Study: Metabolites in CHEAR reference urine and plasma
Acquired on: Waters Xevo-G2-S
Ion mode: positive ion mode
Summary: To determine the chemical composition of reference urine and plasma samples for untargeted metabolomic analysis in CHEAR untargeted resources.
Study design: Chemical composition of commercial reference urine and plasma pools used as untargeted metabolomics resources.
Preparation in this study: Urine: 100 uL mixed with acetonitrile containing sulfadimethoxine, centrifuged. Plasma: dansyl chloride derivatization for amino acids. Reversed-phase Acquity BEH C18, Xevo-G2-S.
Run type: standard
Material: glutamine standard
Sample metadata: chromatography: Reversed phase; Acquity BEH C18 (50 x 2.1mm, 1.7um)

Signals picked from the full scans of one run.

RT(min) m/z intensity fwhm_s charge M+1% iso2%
0.14 167.012 1.7e3 6 - - -
0.16 252.083 2.3e3 9 - - -
0.17 252.056 3.4e3 7 - - -
0.19 252.070 1.2e4 6 - - -
0.26 158.964 3.8e3 4 - - -
0.33 142.124 2.9e3 3 - - -
0.33 782.436 1.1e3 4 - - -
0.35 122.093 1.6e3 5 - - -
0.35 200.116 1.2e3 6 - - -
0.36 253.068 1.9e3 14 - - -
0.38 160.091 1.3e3 8 - - -
0.38 157.086 1.2e3 5 - - -
0.38 111.093 1.1e3 5 - - -
0.42 272.034 1.9e3 16 1 22 -
0.43 229.144 1.7e3 13 - - -
0.45 279.094 1.4e3 6 - - -
0.45 229.139 1.3e3 16 - - -
0.47 270.034 4.7e3 16 - - -
0.47 172.113 1.0e3 12 - - -
0.48 213.166 1.2e3 14 - - -
0.52 118.087 1.9e3 16 - - -
0.52 312.001 9.5e2 14 1 16 -
0.55 201.043 5.1e3 13 - - -
0.55 272.026 1.6e3 10 - - -
0.66 237.034 1.1e3 10 - - -
0.67 312.009 1.1e3 18 - - -
0.69 290.025 4.1e3 13 - - -
0.71 184.032 1.1e3 7 - - -
0.74 274.069 1.1e3 7 1 27 -
0.76 290.010 1.5e3 5 - - -
0.76 237.049 1.4e3 10 - - -
0.78 184.029 1.6e3 10 - - -
0.81 253.077 1.3e3 9 - - -
0.84 274.050 6.4e3 19 - - -
0.84 272.034 1.3e3 5 - - -
0.93 296.035 1.3e3 22 1 16 -
1.03 137.988 1.6e3 35 - - -
1.10 125.987 2.1e3 26 - - -
1.12 158.962 1.4e3 19 - - -
1.14 253.070 1.9e3 13 - - -
1.19 296.042 9.5e2 14 - - -
1.22 270.023 1.6e3 4 - - -
1.24 167.012 1.3e3 9 - - -
1.24 273.043 1.3e3 9 - - -
1.28 296.026 1.2e3 9 - - -
1.28 270.049 1.0e3 11 - - -
1.29 253.077 1.6e3 8 - - -
1.29 253.062 1.3e3 6 - - -
1.31 270.033 2.5e3 13 - - -
1.33 523.094 2.2e3 16 1 31 -
1.33 499.099 9.6e2 6 - - -
1.36 251.061 9.3e3 9 - - -
1.36 523.099 1.9e3 17 - - -
1.38 501.115 1.5e4 7 1 28 -
1.38 502.090 1.3e3 8 - - -
1.38 420.143 1.1e3 7 - - -
1.41 274.049 1.3e4 23 - - -
1.41 275.047 1.4e3 13 - - -
1.41 878.713 1.0e3 19 - - -
1.41 765.148 9.4e2 13 - - -
1.43 239.040 2.1e3 4 1 12 -
1.43 274.069 2.0e3 6 - - -
1.44 755.639 1.2e3 17 - - -
1.46 755.152 4.9e3 11 - - -
1.46 503.127 4.1e3 8 - - -
1.46 1007.221 1.4e3 8 - - -
1.48 628.655 2.7e3 7 - - -
1.48 880.234 1.7e3 5 - - -
1.48 1005.704 1.3e3 17 - - -
1.48 255.073 1.0e3 8 - - -
1.50 504.123 1.5e3 16 - - -
1.50 881.223 1.1e3 20 - - -
1.50 891.206 9.7e2 6 1 23 -
1.51 754.187 3.6e4 26 - - -
1.51 755.681 5.0e3 6 - - -
1.51 1005.190 2.7e3 14 - - -
1.51 238.037 2.3e3 6 - - -
1.51 502.108 1.2e3 7 - - -
1.53 755.721 2.1e3 9 - - -
1.53 879.697 2.1e3 11 1 78 -
1.53 236.038 1.8e3 19 - - -
1.53 756.242 1.5e3 10 - - -
1.53 753.185 1.3e3 22 - - -
1.53 1173.936 1.2e3 9 1 36 -
1.53 1173.634 1.1e3 16 1 38 -
1.55 1005.242 7.4e3 26 - - -
1.55 754.647 3.7e3 20 - - -
1.55 879.723 3.1e3 19 - - -
1.55 880.262 1.2e3 9 - - -
1.56 154.066 4.3e3 36 - - -
1.56 1006.224 3.4e3 7 - - -
1.56 628.642 2.3e3 12 2 75 -
1.58 252.069 2.1e5 46 1 15 -
1.58 754.230 9.1e3 21 - - -
1.58 628.667 3.1e3 9 - - -
1.58 1005.282 2.5e3 11 - - -
1.58 755.660 2.1e3 14 - - -
1.58 880.232 1.6e3 5 - - -
1.58 756.687 1.0e3 20 - - -
1.60 754.702 7.7e3 8 - - -
1.60 290.023 6.6e3 69 - - -
1.60 880.722 1.9e3 14 - - -
1.60 239.036 1.9e3 12 - - -
1.60 502.117 1.3e3 12 - - -
1.60 1005.789 1.2e3 11 - - -
1.60 755.737 1.1e3 21 - - -
1.60 296.027 9.4e2 11 - - -
1.62 237.045 5.2e4 44 1 14 -
1.62 1005.749 2.8e3 16 2 126 -
1.62 629.161 1.8e3 6 2 83 -
1.62 757.169 1.5e3 11 1 33 -
1.62 879.684 1.4e3 14 - - -
1.62 879.766 1.2e3 23 - - -
1.64 503.124 6.0e3 19 - - -
1.64 755.223 5.8e3 24 - - -
1.64 501.127 2.2e3 13 - - -
1.64 525.098 1.4e3 9 - - -
1.64 1173.963 9.5e2 7 - - -
1.65 755.191 1.6e4 25 - - -
1.65 756.176 5.4e3 9 - - -
1.65 754.735 2.9e3 21 - - -
1.65 1007.278 1.6e3 9 - - -
1.65 259.028 1.6e3 11 - - -
1.65 628.687 1.1e3 29 - - -
1.65 629.641 1.0e3 16 - - -
1.67 1005.306 2.4e3 16 - - -
1.69 754.693 7.6e3 19 1 51 -
1.69 154.061 3.0e3 16 1 16 -
1.69 255.065 1.5e3 4 - - -
1.69 765.194 1.1e3 8 - - -
1.70 755.156 5.8e3 18 - - -
1.70 756.207 4.3e3 7 - - -
1.70 1005.734 1.8e3 12 - - -
1.72 254.068 1.1e4 8 - - -
1.72 1007.241 3.4e3 18 - - -
1.72 639.642 1.5e3 5 - - -
1.72 757.191 1.3e3 22 - - -
1.72 629.170 1.2e3 5 2 87 -
1.72 312.005 1.1e3 6 - - -
1.72 1173.301 1.1e3 7 - - -
1.74 239.041 2.3e3 4 - - -
1.74 880.215 2.0e3 26 - - -
1.74 145.065 1.0e3 30 - - -
1.75 756.229 1.7e3 11 - - -
1.75 290.005 1.5e3 4 - - -
1.77 275.055 1.7e3 5 - - -
1.79 754.153 1.1e4 9 - - -
1.79 504.131 1.1e3 14 - - -
1.80 647.618 1.1e3 12 - - -
1.82 756.192 5.6e3 11 - - -
1.82 259.023 1.4e3 9 - - -
1.82 755.723 1.3e3 9 - - -
1.84 1006.258 2.8e3 13 - - -
1.84 255.071 1.4e3 7 - - -
1.84 765.707 9.7e2 20 - - -
1.86 754.685 6.1e3 6 - - -
1.86 879.723 1.8e3 5 - - -
1.86 890.708 1.1e3 19 - - -
1.87 765.181 1.5e3 10 2 87 -
1.87 115.055 1.3e3 32 - - -
1.89 254.066 1.2e4 8 - - -
1.89 238.050 5.3e3 8 - - -
1.89 776.166 2.5e3 6 - - -
1.89 275.060 1.4e3 7 - - -
1.91 755.183 9.6e3 7 - - -
1.91 501.118 2.4e3 6 1 41 -
1.91 259.034 1.5e3 11 - - -
1.91 640.152 1.2e3 24 2 62 -
1.93 648.121 1.0e3 4 - - -
1.93 766.187 9.5e2 7 2 95 -
1.94 296.032 1.9e3 12 - - -
1.94 255.067 1.1e3 5 - - -
1.94 765.649 9.6e2 18 - - -
1.94 522.102 9.5e2 17 1 44 -
1.96 647.631 1.3e3 7 - - -
1.96 501.087 9.4e2 19 - - -
1.98 776.141 1.4e3 16 - - -
1.98 781.150 9.9e2 8 2 52 -
1.98 777.190 9.9e2 19 - - -
2.00 236.074 1.8e4 11 1 10 -
2.00 765.158 9.5e2 11 - - -
2.01 275.048 1.8e3 16 - - -
2.01 754.681 1.4e3 8 - - -
2.01 155.069 9.5e2 12 - - -
2.03 639.640 9.5e2 7 - - -
2.05 168.078 1.0e3 11 - - -
2.05 522.089 9.9e2 8 - - -
2.06 501.109 2.4e3 11 - - -
2.06 290.043 1.5e3 17 - - -
2.06 522.098 1.1e3 17 - - -
2.06 647.638 1.0e3 9 - - -
2.08 776.169 2.4e3 6 - - -
2.08 236.037 1.4e3 5 - - -
2.08 271.034 1.4e3 7 - - -
2.10 274.050 1.5e4 110 - - -
2.10 582.101 1.8e3 17 1 34 -
2.10 525.092 1.1e3 26 - - -
2.11 251.061 4.7e3 34 - - -
2.11 270.035 1.4e3 19 - - -
2.13 598.067 1.4e3 10 - - -
2.15 259.026 2.1e3 11 - - -
2.15 312.008 1.4e3 8 - - -
2.15 279.028 1.1e3 7 - - -
2.18 275.055 1.8e3 8 - - -
2.20 102.036 1.3e3 6 - - -
2.22 501.116 3.0e3 12 - - -
2.24 290.028 4.3e3 17 - - -
2.24 271.037 2.4e3 10 - - -
2.24 598.075 1.1e3 12 - - -
2.24 158.962 9.5e2 14 - - -
2.25 525.105 1.7e3 8 - - -
2.25 118.090 1.1e3 5 - - -
2.25 195.542 1.1e3 12 - - -
2.27 186.540 1.7e3 20 - - -
2.27 569.076 1.0e3 36 - - -
2.29 290.007 1.2e3 6 - - -
2.30 251.074 1.3e3 16 - - -
2.32 276.044 1.2e3 8 - - -
2.36 296.030 2.8e3 13 - - -
2.36 170.120 1.6e3 8 - - -
2.37 238.047 2.0e3 19 - - -
2.37 259.021 1.4e3 18 - - -
2.37 271.051 1.3e3 5 - - -
2.41 118.087 1.1e3 43 - - -
2.42 501.101 2.8e3 9 - - -
2.42 275.052 2.1e3 11 - - -
2.46 195.545 1.0e3 33 - - -
2.49 259.032 1.4e3 12 - - -
2.49 236.078 1.3e3 13 - - -
2.51 102.033 1.4e3 11 - - -
2.53 525.109 1.4e3 27 - - -
2.53 182.986 1.1e3 25 - - -
2.55 312.008 1.5e3 18 - - -
2.55 582.097 1.4e3 11 1 36 -
2.55 251.069 1.1e3 9 - - -
2.56 182.980 1.0e3 9 - - -
2.58 137.989 1.5e3 7 - - -
2.61 186.539 1.7e3 16 - - -
2.65 237.043 8.1e3 18 - - -
2.65 154.070 9.7e2 6 - - -
2.72 271.037 1.5e3 11 - - -
2.72 501.142 1.0e3 7 - - -
2.73 275.052 1.7e3 25 - - -
2.77 280.063 1.8e3 5 - - -
2.78 270.033 1.8e3 11 - - -
2.78 154.067 1.2e3 6 - - -
2.86 259.032 9.6e2 5 - - -
2.87 238.050 1.1e3 14 - - -
2.89 525.103 1.0e3 6 - - -
2.91 229.144 1.5e3 10 - - -
2.92 254.067 2.3e3 16 - - -
2.92 152.108 1.2e3 7 - - -
2.94 251.058 1.0e3 20 - - -
2.96 290.010 1.7e3 13 - - -
2.97 312.007 1.3e3 24 - - -
2.97 525.114 9.7e2 14 - - -
2.99 372.068 9.7e2 29 - - -
3.02 296.049 1.0e3 7 - - -
3.11 393.211 2.3e3 5 - - -
3.11 350.986 1.2e3 14 - - -
3.13 102.037 2.2e3 6 - - -
3.13 137.996 1.1e3 11 - - -
3.15 270.037 1.5e3 16 - - -
3.16 158.962 2.3e3 33 - - -
3.16 186.958 9.5e2 12 - - -
3.18 137.984 1.6e3 12 - - -
3.18 259.027 1.3e3 11 - - -
3.18 118.087 9.6e2 29 - - -
3.20 290.023 4.5e3 34 1 12 -
3.20 274.037 2.5e3 10 - - -
3.22 279.088 1.0e3 13 - - -
3.32 254.058 1.4e3 7 - - -
3.33 437.228 2.2e3 6 - - -
3.35 437.242 2.2e3 5 - - -
3.35 194.119 1.4e3 14 - - -
3.35 275.053 1.2e3 10 - - -
3.38 296.015 1.2e3 18 - - -
3.40 254.069 2.0e3 9 - - -
3.40 186.535 1.1e3 9 - - -
3.42 253.075 4.1e3 20 - - -
3.42 296.031 3.1e3 32 - - -
3.42 158.956 1.3e3 20 - - -
3.42 312.002 1.0e3 5 - - -
3.44 158.963 2.3e3 12 - - -
3.46 270.036 1.8e3 10 - - -
3.46 501.111 1.2e3 28 - - -
3.47 296.035 3.1e3 7 - - -
3.56 229.139 2.0e3 11 - - -
3.56 476.304 9.7e2 3 - - -
3.59 158.966 1.5e3 16 - - -
3.61 253.070 3.9e3 6 - - -
3.66 290.024 4.0e3 10 1 13 -
3.68 274.050 9.2e3 24 - - -
3.68 237.048 3.9e3 10 - - -
3.68 253.073 3.5e3 8 - - -
3.71 182.986 2.2e3 57 - - -
3.75 102.036 2.6e3 11 - - -
3.75 279.097 1.5e3 8 - - -
3.75 194.120 1.2e3 16 - - -
3.75 259.022 9.5e2 8 - - -
3.78 312.010 1.1e3 25 - - -
3.80 118.088 1.3e3 32 - - -
3.82 229.141 2.9e3 17 - - -
3.82 296.037 2.7e3 8 1 23 -
3.83 143.999 9.4e2 22 - - -
3.85 229.144 2.3e3 13 - - -
3.85 254.060 1.3e3 8 - - -
3.88 274.065 2.1e3 7 - - -
3.92 253.069 4.0e3 30 - - -
3.92 290.028 3.7e3 22 - - -
3.95 380.125 3.0e4 6 1 22 5
3.95 569.315 2.0e3 4 - - -
3.95 424.095 1.2e3 7 - - -
3.95 424.071 1.0e3 5 - - -
3.97 118.087 1.2e3 5 - - -
3.99 275.055 1.2e3 12 - - -
4.00 279.092 1.4e3 5 - - -
4.02 171.096 1.4e3 6 - - -
4.02 182.981 1.4e3 8 - - -
4.04 251.085 1.7e5 4 - - -
4.04 236.062 1.9e4 6 - - -
4.04 250.067 2.4e3 5 - - -
4.04 157.078 2.3e3 5 - - -
4.04 172.110 1.4e3 9 - - -
4.04 154.066 1.1e3 11 - - -
4.06 253.097 2.0e3 8 - - -
4.06 237.071 1.1e3 7 - - -
4.11 279.087 1.5e3 9 - - -
4.11 186.956 9.8e2 24 - - -
4.13 270.026 1.5e3 12 - - -
4.14 254.067 1.5e3 11 - - -
4.14 275.059 1.3e3 7 - - -
4.16 178.126 1.2e3 6 - - -
4.18 158.962 2.4e3 32 - - -
4.19 229.139 2.0e3 13 - - -
4.19 254.075 1.2e3 12 - - -
4.21 275.054 1.2e3 16 - - -
4.23 186.953 1.1e3 12 - - -
4.26 158.960 1.9e3 7 - - -
4.30 237.036 1.8e3 8 - - -
4.33 118.087 1.2e3 12 - - -
4.35 158.963 2.2e3 18 - - -
4.37 102.041 1.1e3 6 - - -
4.38 254.061 1.0e3 7 - - -
4.40 178.127 1.3e3 22 - - -
4.44 229.155 1.0e3 7 - - -
4.45 125.994 1.3e3 8 - - -
4.49 296.020 2.0e3 10 - - -
4.50 275.051 1.4e3 19 - - -
4.54 290.046 1.0e3 8 - - -
4.55 296.032 4.8e3 24 - - -
4.55 270.033 1.9e3 24 1 18 -
4.60 194.114 1.2e3 14 - - -
4.62 279.094 2.2e3 37 - - -
4.62 296.015 1.2e3 9 - - -
4.64 158.966 2.0e3 6 - - -
4.64 290.011 1.5e3 17 - - -
4.64 218.208 9.5e2 6 - - -
4.66 272.031 9.6e2 14 - - -
4.68 253.072 4.5e3 28 - - -
4.68 102.037 3.6e3 5 - - -
4.68 254.064 1.6e3 14 - - -
4.68 143.997 1.0e3 10 - - -
4.69 312.002 1.4e3 27 1 24 -
4.69 158.955 1.0e3 8 - - -
4.71 254.060 1.4e3 13 - - -
4.73 122.549 1.2e3 6 - - -
4.74 178.123 1.2e3 14 - - -
4.76 279.086 1.7e3 4 - - -
4.78 259.028 1.3e3 14 - - -
4.78 279.101 9.7e2 4 - - -
4.81 229.135 2.0e3 9 - - -
4.81 237.061 1.2e3 9 - - -
4.85 143.999 1.1e3 5 - - -
4.88 118.090 1.5e3 10 - - -
4.88 525.104 9.5e2 10 - - -
4.90 296.031 4.8e3 21 - - -
4.90 274.066 2.8e3 7 - - -
4.90 569.069 1.1e3 14 - - -
4.91 186.536 1.3e3 7 - - -
4.91 501.111 1.1e3 13 - - -
4.93 275.055 1.4e3 19 - - -
4.93 259.033 1.3e3 4 - - -
4.96 118.087 2.1e3 58 - - -
4.96 194.117 1.3e3 29 - - -
4.99 102.036 5.0e3 11 - - -
5.00 296.025 4.2e3 10 - - -
5.00 312.006 1.3e3 7 - - -
5.02 279.092 2.9e3 16 - - -
5.02 178.127 1.2e3 8 - - -
5.04 139.989 1.2e3 20 - - -
5.05 158.962 2.5e3 61 - - -
5.07 237.045 6.2e3 117 - - -
5.07 259.036 1.0e3 10 - - -
5.09 290.023 4.0e3 85 - - -
5.12 312.002 1.3e3 9 - - -
5.12 186.541 1.3e3 14 - - -
5.14 137.988 3.8e3 150 - - -
5.14 270.039 1.4e3 7 - - -
5.17 307.112 3.1e3 3 - - -
